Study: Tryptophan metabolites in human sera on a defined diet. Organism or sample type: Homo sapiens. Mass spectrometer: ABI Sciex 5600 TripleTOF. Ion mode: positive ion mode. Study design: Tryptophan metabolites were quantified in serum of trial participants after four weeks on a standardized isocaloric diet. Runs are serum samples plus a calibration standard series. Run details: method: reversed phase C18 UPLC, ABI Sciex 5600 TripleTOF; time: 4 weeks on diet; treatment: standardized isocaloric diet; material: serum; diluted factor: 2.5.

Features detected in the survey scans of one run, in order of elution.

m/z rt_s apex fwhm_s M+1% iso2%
365.150 60 1.7e3 7 - -
235.192 60 1.1e3 14 - -
72.086 62 9.4e3 7 - -
294.039 62 3.0e3 9 - -
414.098 62 2.3e3 9 - -
230.122 62 2.2e3 7 - -
244.107 62 1.1e3 7 - -
278.157 62 1.1e3 9 - -
229.181 65 4.0e3 21 15 -
187.078 65 1.5e3 14 - -
234.009 65 1.4e3 9 - -
241.183 67 1.2e3 11 22 -
142.039 69 5.6e3 7 - -
130.098 69 5.5e3 16 7 -
84.087 69 1.5e3 14 - -
102.063 69 1.4e3 9 - -
56.053 69 1.3e3 16 - -
79.027 71 5.9e4 7 - -
137.059 71 1.1e4 9 - -
64.002 71 8.5e3 9 - -
152.071 74 2.6e3 14 - -
91.061 74 2.6e3 9 - -
200.149 74 1.3e3 16 - -
113.044 74 1.2e3 12 - -
54.012 88 9.5e3 62 - -
130.062 92 1.6e3 21 7 -
276.177 94 1.3e3 23 - -
294.190 94 1.2e3 23 - -
153.081 108 3.4e3 11 16 -
86.066 108 2.2e3 9 - -
232.180 113 2.8e3 7 - -
162.075 122 1.1e3 11 - -
209.115 124 2.1e3 11 19 -
192.086 124 1.8e3 9 - -
192.055 127 1.2e3 14 - -
352.357 129 1.3e3 14 - -
96.969 131 2.2e3 18 - -
262.044 131 1.6e3 7 - -
234.046 131 1.2e3 9 - -
113.974 131 1.1e3 12 - -
120.091 136 3.5e4 9 14 1
166.103 136 3.4e4 12 16 2
103.063 136 2.8e3 9 12 -
131.062 136 1.5e3 12 18 -
149.074 138 2.3e3 9 - -
279.134 152 1.0e3 9 - -
79.027 154 1.4e3 41 - -
328.180 161 2.2e3 9 - -
310.166 161 2.0e3 7 - -
100.084 163 2.3e3 7 - -
204.031 170 1.2e3 11 - -
200.167 173 1.3e3 12 - -
188.091 184 8.6e4 9 22 3
205.120 184 4.8e4 9 - -
146.074 184 7.3e3 7 - -
159.108 184 5.1e3 9 - -
118.076 184 2.6e3 9 - -
130.078 184 1.1e3 7 - -
176.092 193 2.9e3 14 - -
246.198 196 5.2e3 7 23 -
155.086 196 2.4e3 9 - -
121.040 196 1.3e3 7 - -
126.103 203 1.4e3 14 - -
139.089 203 1.0e3 11 - -
352.356 205 2.9e3 9 - -
79.027 205 1.6e3 23 3 6
353.362 205 1.2e3 11 16 -
181.091 209 6.0e3 9 - -
121.040 219 1.1e3 9 - -
114.102 230 2.8e3 7 - -
239.117 230 1.4e3 9 - -
213.136 232 1.2e3 16 - -
188.091 237 2.5e3 9 - -
231.148 237 1.2e3 9 - -
169.104 246 3.3e4 7 - -
151.091 246 1.8e4 7 - -
123.092 246 1.7e4 7 10 -
258.049 246 6.2e3 7 - -
95.093 246 4.0e3 9 - -
141.105 246 2.7e3 9 - -
105.079 246 2.1e3 11 - -
173.099 249 4.2e3 9 - -
195.084 249 3.0e3 7 - -
155.086 249 1.5e3 16 12 -
244.031 249 1.4e3 18 - -
137.073 249 1.2e3 7 - -
275.176 278 1.2e4 7 - -
158.978 278 2.6e3 78 - -
130.979 278 2.4e3 39 - -
211.118 281 3.3e3 9 13 -
153.107 281 2.4e3 7 - -
171.120 281 1.8e3 9 - -
213.136 281 1.4e3 11 - -
195.124 281 1.0e3 7 - -
217.132 288 7.1e3 7 19 -
257.130 288 6.7e3 9 - -
105.043 288 4.7e3 9 - -
180.085 288 3.3e3 7 16 -
245.165 292 1.3e3 18 - -
265.149 295 3.0e3 7 - -
209.102 299 9.2e3 9 - -
169.104 299 4.3e3 9 - -
123.092 299 2.8e3 9 13 -
151.090 299 2.5e3 9 - -
258.049 299 1.2e3 21 - -
187.116 306 6.9e3 9 12 -
227.114 306 6.2e3 9 - -
120.092 308 1.9e3 9 - -
195.102 311 5.9e3 7 22 5
137.109 318 1.5e3 14 - -
272.067 318 1.2e3 9 - -
209.101 324 6.9e3 11 - -
123.092 324 3.5e3 9 15 -
169.104 324 3.4e3 14 21 -
258.049 324 2.6e3 14 - -
141.105 324 2.0e3 11 - -
151.090 324 1.9e3 14 - -
95.094 324 1.6e3 9 - -
289.197 324 1.1e3 14 - -
227.153 334 1.4e4 7 - -
285.165 334 1.1e4 7 - -
245.167 334 4.7e3 7 - -
316.099 334 3.5e3 14 - -
170.135 336 2.6e3 7 - -
271.147 336 1.1e3 11 - -
227.153 343 5.4e3 9 - -
285.164 343 4.5e3 14 - -
157.102 361 1.7e3 14 - -
197.100 361 1.2e3 7 - -
194.136 366 3.1e3 12 18 -
172.151 366 2.0e3 12 - -
155.122 366 1.8e3 12 - -
255.151 366 1.3e3 18 - -
109.111 366 1.1e3 12 - -
179.126 366 1.0e3 12 - -
96.969 368 3.1e3 51 - -
158.977 368 2.7e3 51 - -
112.966 368 2.1e3 39 - -
352.355 368 1.4e3 16 33 -
117.945 368 1.3e3 37 11 -
186.241 368 1.3e3 9 - -
89.947 368 1.1e3 18 - -
201.134 370 2.1e4 9 - -
241.132 370 1.7e4 9 15 -
272.066 370 2.5e3 14 - -
125.071 370 1.5e3 9 - -
143.084 370 1.1e3 18 - -
125.108 375 1.1e3 14 - -
286.235 377 4.8e3 7 28 -
241.132 382 7.0e3 7 - -
201.134 382 6.5e3 7 - -
206.103 384 2.1e3 7 - -
153.038 384 1.2e3 11 15 -
197.138 387 3.8e3 12 - -
285.163 387 2.4e3 12 - -
245.165 387 1.4e3 12 20 -
241.132 393 3.6e4 9 16 -
201.134 393 1.5e4 9 - -
115.049 393 4.9e3 11 - -
87.051 393 3.8e3 7 - -
242.051 393 1.6e3 9 - -
171.015 393 1.0e3 9 - -
239.118 403 2.3e3 14 - -
223.119 407 1.6e3 9 - -
153.039 407 1.6e3 9 - -
133.097 432 1.8e3 9 - -
176.089 437 2.5e3 7 - -
130.077 437 2.2e3 7 - -
255.188 437 1.7e3 16 - -
185.134 439 1.3e3 9 - -
195.120 444 4.1e3 7 12 -
271.186 444 3.1e3 12 - -
311.183 444 2.9e3 9 19 -
109.110 444 1.6e3 7 - -
155.122 444 1.3e3 7 - -
171.119 446 1.2e4 9 - -
211.117 446 9.7e3 9 17 -
125.107 446 9.0e3 9 - -
273.202 446 5.4e3 7 - -
283.083 446 4.9e3 9 - -
97.109 446 4.1e3 9 - -
314.204 446 4.0e3 14 - -
169.103 446 3.0e3 7 14 -
157.102 446 2.5e3 14 - -
107.095 446 1.7e3 9 - -
153.106 446 1.6e3 9 18 -
143.120 446 1.4e3 14 - -
135.093 446 1.3e3 9 - -
83.092 446 1.0e3 14 - -
255.150 451 5.2e4 9 14 -
215.151 451 3.7e4 9 15 2
233.165 451 1.1e4 9 16 -
129.067 451 5.4e3 9 - -
327.117 451 3.7e3 9 25 -
286.085 451 2.5e3 9 28 23
197.138 451 2.2e3 9 14 -
271.124 451 1.8e3 11 - -
101.068 451 1.7e3 9 - -
278.229 451 1.5e3 9 - -
332.095 451 1.1e3 7 - -
